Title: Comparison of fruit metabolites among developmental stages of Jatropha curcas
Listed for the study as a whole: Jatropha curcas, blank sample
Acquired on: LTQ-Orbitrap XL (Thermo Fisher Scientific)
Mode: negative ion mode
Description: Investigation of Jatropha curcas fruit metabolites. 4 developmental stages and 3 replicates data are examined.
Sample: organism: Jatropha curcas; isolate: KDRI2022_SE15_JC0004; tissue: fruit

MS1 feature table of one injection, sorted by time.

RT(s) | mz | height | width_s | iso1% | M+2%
1378 | 321.097 | 8.2e4 | 9 | - | -
1380 | 521.201 | 4.8e5 | 9 | 31 | -
1380 | 870.310 | 2.6e5 | 9 | 48 | -
1380 | 319.093 | 2.5e5 | 9 | - | -
1380 | 557.178 | 2.3e5 | 9 | - | -
1380 | 1105.098 | 2.1e5 | 25 | 70 | 26
1380 | 741.170 | 1.8e5 | 9 | - | -
1380 | 491.191 | 1.8e5 | 9 | - | -
1380 | 823.207 | 1.5e5 | 7 | - | -
1380 | 737.134 | 9.6e4 | 7 | - | -
1380 | 503.191 | 8.2e4 | 10 | - | -
1380 | 743.168 | 8.2e4 | 7 | - | -
1382 | 1011.093 | 4.4e5 | 19 | 56 | -
1382 | 1075.109 | 3.1e5 | 16 | 53 | 19
1382 | 579.264 | 2.0e5 | 12 | 25 | -
1382 | 628.186 | 1.5e5 | 9 | - | -
1383 | 419.228 | 3.0e5 | 10 | 17 | -
1383 | 697.154 | 2.0e5 | 9 | 33 | -
1383 | 713.264 | 1.3e5 | 7 | - | -
1383 | 537.123 | 1.1e5 | 9 | - | -
1383 | 577.409 | 7.4e4 | 10 | - | -
1385 | 625.175 | 1.8e5 | 7 | - | -
1385 | 579.170 | 1.7e5 | 7 | - | -
1385 | 531.150 | 8.6e4 | 10 | - | -
1387 | 670.197 | 2.5e5 | 9 | 33 | -
1387 | 739.155 | 1.6e5 | 7 | 44 | 54
1387 | 415.196 | 1.5e5 | 14 | - | -
1387 | 553.228 | 1.1e5 | 7 | - | -
1387 | 582.181 | 7.8e4 | 7 | - | -
1389 | 868.295 | 2.6e5 | 9 | 39 | -
1389 | 555.162 | 2.5e5 | 9 | 27 | -
1389 | 357.134 | 1.5e5 | 10 | - | -
1389 | 821.192 | 1.3e5 | 9 | 55 | -
1389 | 507.113 | 9.0e4 | 9 | - | -
1390 | 879.160 | 5.9e5 | 9 | 47 | 13
1390 | 926.263 | 2.0e5 | 9 | 57 | -
1392 | 449.108 | 4.8e5 | 10 | 16 | -
1392 | 495.113 | 3.7e5 | 7 | 16 | -
1392 | 1137.088 | 2.8e5 | 9 | 44 | 19
1392 | 797.124 | 1.6e5 | 9 | 26 | -
1392 | 613.131 | 1.2e5 | 10 | - | -
1392 | 433.113 | 8.9e4 | 10 | - | -
1392 | 639.264 | 8.2e4 | 7 | - | -
1394 | 870.310 | 1.1e5 | 9 | - | -
1394 | 485.084 | 8.6e4 | 10 | - | -
1396 | 475.217 | 4.4e5 | 10 | 25 | -
1397 | 519.149 | 4.6e5 | 9 | 28 | -
1397 | 581.186 | 1.5e5 | 9 | - | -
1397 | 706.270 | 7.6e4 | 18 | - | -
1399 | 665.243 | 2.7e5 | 11 | 39 | -
1399 | 565.155 | 2.1e5 | 9 | - | -
1399 | 539.248 | 1.5e5 | 9 | - | -
1401 | 491.045 | 4.2e5 | 14 | 48 | -
1401 | 482.040 | 3.4e5 | 14 | 40 | -
1403 | 983.098 | 6.2e5 | 16 | 47 | 16
1403 | 568.040 | 2.7e5 | 11 | 48 | -
1403 | 738.326 | 1.6e5 | 9 | - | -
1403 | 425.194 | 9.4e4 | 9 | - | -
1403 | 965.083 | 8.8e4 | 16 | 47 | -
1403 | 609.186 | 8.7e4 | 9 | - | -
1404 | 365.145 | 1.3e5 | 11 | - | -
1404 | 199.057 | 8.6e4 | 16 | - | -
1404 | 685.270 | 8.5e4 | 7 | - | -
1406 | 113.024 | 4.1e5 | 145 | - | -
1406 | 793.290 | 3.7e5 | 9 | 46 | -
1408 | 579.170 | 3.5e5 | 9 | 32 | -
1410 | 1043.082 | 2.0e5 | 11 | 53 | 19
1410 | 245.093 | 1.5e5 | 9 | - | -
1410 | 761.264 | 1.1e5 | 9 | - | -
1411 | 289.082 | 1.2e5 | 11 | - | -
1413 | 967.380 | 2.1e5 | 9 | 49 | -
1413 | 503.175 | 8.7e4 | 9 | - | -
1415 | 377.160 | 9.9e4 | 9 | - | -
1415 | 345.074 | 9.4e4 | 7 | - | -
1415 | 658.206 | 9.2e4 | 9 | 41 | -
1415 | 710.294 | 8.7e4 | 9 | - | -
1417 | 193.035 | 2.7e5 | 243 | - | -
1417 | 345.170 | 1.3e5 | 9 | - | -
1417 | 575.118 | 1.1e5 | 9 | - | -
1418 | 619.238 | 5.5e5 | 12 | 27 | -
1420 | 573.232 | 3.0e5 | 9 | 26 | -
1422 | 393.191 | 1.6e5 | 11 | - | -
1422 | 1012.096 | 1.4e5 | 18 | 41 | -
1422 | 1047.069 | 1.2e5 | 12 | - | -
1422 | 199.061 | 7.6e4 | 18 | - | -
1424 | 171.066 | 1.8e5 | 11 | - | -
1424 | 415.196 | 1.3e5 | 11 | - | -
1424 | 518.087 | 9.6e4 | 14 | 44 | -
1426 | 407.183 | 4.0e5 | 9 | 24 | 31
1426 | 720.315 | 3.8e5 | 9 | 33 | -
1426 | 591.175 | 2.6e5 | 9 | 22 | 56
1426 | 565.191 | 1.8e5 | 9 | 22 | -
1426 | 434.202 | 1.8e5 | 9 | - | -
1426 | 435.128 | 9.6e4 | 9 | - | -
1427 | 601.154 | 1.0e5 | 9 | - | -
1427 | 659.123 | 8.8e4 | 7 | - | -
1431 | 793.290 | 3.3e5 | 9 | 37 | -
1431 | 455.212 | 3.3e5 | 9 | - | -
1431 | 995.061 | 9.1e4 | 12 | - | -
1431 | 409.207 | 8.6e4 | 19 | - | -
